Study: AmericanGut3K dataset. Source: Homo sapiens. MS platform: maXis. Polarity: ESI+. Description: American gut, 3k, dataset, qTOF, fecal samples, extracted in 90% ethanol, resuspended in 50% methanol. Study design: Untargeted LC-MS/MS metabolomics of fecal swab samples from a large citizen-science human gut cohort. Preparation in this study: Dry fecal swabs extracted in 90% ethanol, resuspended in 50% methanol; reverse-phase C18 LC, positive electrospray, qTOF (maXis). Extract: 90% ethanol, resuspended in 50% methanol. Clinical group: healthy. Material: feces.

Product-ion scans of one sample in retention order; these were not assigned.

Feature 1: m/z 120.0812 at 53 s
big peaks, >20%: [120.0803]
mid-size peaks, 5-20%: [118.0851]

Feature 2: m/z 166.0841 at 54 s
big peaks, >20%: [120.0802, 166.0830]
mid-size peaks, 5-20%: [84.9611, 107.0510, 124.0835, 131.0492, 149.0629]
small peaks, <5%: [103.0562, 110.0384, 136.9541]

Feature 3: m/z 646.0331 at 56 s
big peaks, >20%: [644.0150]
mid-size peaks, 5-20%: [643.2352, 644.2391]
small peaks, <5%: [402.8398, 423.1363, 431.2104, 476.9537, 543.7634, 557.9427, 610.9660]

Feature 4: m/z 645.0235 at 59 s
big peaks, >20%: [231.9067, 285.1167, 395.3951, 456.0584, 473.7441, 513.9379, 561.5186, 627.2311, 642.0942, 643.2444]

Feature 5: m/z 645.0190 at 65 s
big peaks, >20%: [643.2349, 645.0146]
mid-size peaks, 5-20%: [191.9557, 357.9543, 378.0042, 411.7798, 483.1249, 537.1588, 560.9812, 605.6628]

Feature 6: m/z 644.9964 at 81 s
big peaks, >20%: [317.8653, 356.0419, 403.7434, 544.1239, 643.2488]
mid-size peaks, 5-20%: [164.9276, 238.1489, 272.9850, 455.9777, 580.0550]

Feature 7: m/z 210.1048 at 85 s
big peaks, >20%: [87.0409, 103.0367, 163.0950, 195.1267]
mid-size peaks, 5-20%: [89.0574, 103.0709, 133.0843, 138.1251, 164.0977, 191.0883]

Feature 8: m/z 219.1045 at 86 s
big peaks, >20%: [128.9504, 134.9550, 142.9634, 172.0928, 217.1024, 219.1071]
mid-size peaks, 5-20%: [174.1022]

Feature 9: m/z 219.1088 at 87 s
big peaks, >20%: [90.9742, 212.9469, 217.1056, 219.1082]
mid-size peaks, 5-20%: [90.0549, 98.0219]

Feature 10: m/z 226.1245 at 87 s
big peaks, >20%: [163.0949, 209.1009]
mid-size peaks, 5-20%: [87.0441, 103.0368, 119.0685, 145.9331, 169.0917, 181.1293, 191.0922, 210.1025]

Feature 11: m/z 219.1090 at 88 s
big peaks, >20%: [202.1039, 217.1059]
mid-size peaks, 5-20%: [90.0561, 131.0029, 178.9480, 194.9470, 206.9090]

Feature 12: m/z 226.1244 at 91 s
big peaks, >20%: [163.0957, 191.0889, 209.1022]
mid-size peaks, 5-20%: [87.0411, 89.0575, 103.0387, 114.9706]
small peaks, <5%: [116.9711, 164.0970, 166.0556]

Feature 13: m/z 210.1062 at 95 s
big peaks, >20%: [87.0427, 89.0577, 103.0388, 163.0955]
mid-size peaks, 5-20%: [77.0577, 88.0488, 107.0653, 164.0983, 191.0873, 195.1223]

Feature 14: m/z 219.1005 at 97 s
big peaks, >20%: [84.9598, 159.0027, 166.9751, 173.1293, 180.1267, 217.1021]
mid-size peaks, 5-20%: [149.0389]

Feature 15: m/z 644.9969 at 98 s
big peaks, >20%: [643.2451]
mid-size peaks, 5-20%: [175.0365, 232.9252, 262.9283, 322.0014, 375.8826, 421.0478, 430.9256, 435.7874, 625.2443]

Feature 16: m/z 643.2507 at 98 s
big peaks, >20%: [330.0957, 643.2452]
mid-size peaks, 5-20%: [268.9875, 312.0950, 331.0021, 423.1449, 463.1829, 546.9630, 553.9693, 641.0120]

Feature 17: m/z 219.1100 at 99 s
big peaks, >20%: [85.1013, 128.8956, 134.9653, 145.0130, 165.0053, 186.0727, 217.1028, 219.1078]

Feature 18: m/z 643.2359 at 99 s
big peaks, >20%: [156.0564, 299.9021, 330.1043, 386.8717, 448.1013, 467.0341, 481.1828, 554.9232, 599.2730, 641.4991]

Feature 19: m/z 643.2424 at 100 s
big peaks, >20%: [318.8879, 643.2423]
mid-size peaks, 5-20%: [337.9099, 368.0418, 410.9549, 423.1407, 537.5469, 625.2336, 637.9812, 640.9966]

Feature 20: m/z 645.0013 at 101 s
big peaks, >20%: [643.2435, 645.0015]
mid-size peaks, 5-20%: [220.1086, 405.1351, 423.0924, 523.9767, 587.3202, 588.5004, 602.1658, 615.3631]

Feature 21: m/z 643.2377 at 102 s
big peaks, >20%: [330.1203, 643.2432]
mid-size peaks, 5-20%: [423.1476, 516.0458, 551.0298, 582.7243, 596.7430, 613.5832, 623.7977, 641.0057]

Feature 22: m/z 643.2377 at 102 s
big peaks, >20%: [643.2439]
mid-size peaks, 5-20%: [143.0677, 213.0254, 244.9986, 330.1133, 402.9850, 415.1046, 474.5038, 536.7581, 584.2368]

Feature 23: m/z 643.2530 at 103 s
big peaks, >20%: [189.0392, 223.9723, 274.9771, 312.7943, 405.1526, 457.0072, 479.9906, 575.6650, 579.6267, 627.0756]

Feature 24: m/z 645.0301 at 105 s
big peaks, >20%: [643.2396]
mid-size peaks, 5-20%: [172.9509, 266.8779, 282.8660, 297.9710, 300.0177, 309.0420, 363.0629, 500.2854, 583.2100]

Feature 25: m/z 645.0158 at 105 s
big peaks, >20%: [627.5176, 643.2477, 645.0135]
mid-size peaks, 5-20%: [132.9846, 364.9673, 369.1060, 434.1796, 541.0052, 543.6169, 565.8755]

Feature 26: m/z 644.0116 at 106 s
big peaks, >20%: [644.0097]
mid-size peaks, 5-20%: [330.1127]
small peaks, <5%: [298.8972, 431.8891, 454.0175, 463.1838, 477.8943, 553.1008, 579.0555, 608.1008]

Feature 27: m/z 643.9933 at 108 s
big peaks, >20%: [236.0528, 243.0778, 276.9874, 330.1085, 333.1018, 486.8051, 515.0215, 625.2164, 640.9999, 642.0346]

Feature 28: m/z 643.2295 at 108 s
big peaks, >20%: [643.2369]
mid-size peaks, 5-20%: [115.0352, 135.0792, 210.8784, 277.1112, 293.9843, 330.1086, 428.0805, 552.9913, 641.0109]

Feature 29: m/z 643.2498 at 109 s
big peaks, >20%: [643.2421]
mid-size peaks, 5-20%: [243.0891, 290.9193, 301.1259, 407.1154, 427.0410, 478.8391, 539.4963, 578.4512, 583.2263]

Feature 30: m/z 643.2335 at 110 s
big peaks, >20%: [189.0552, 225.0579, 330.1122, 363.1277, 386.9758, 415.9811, 441.9000, 509.8483, 522.0486, 572.9211]
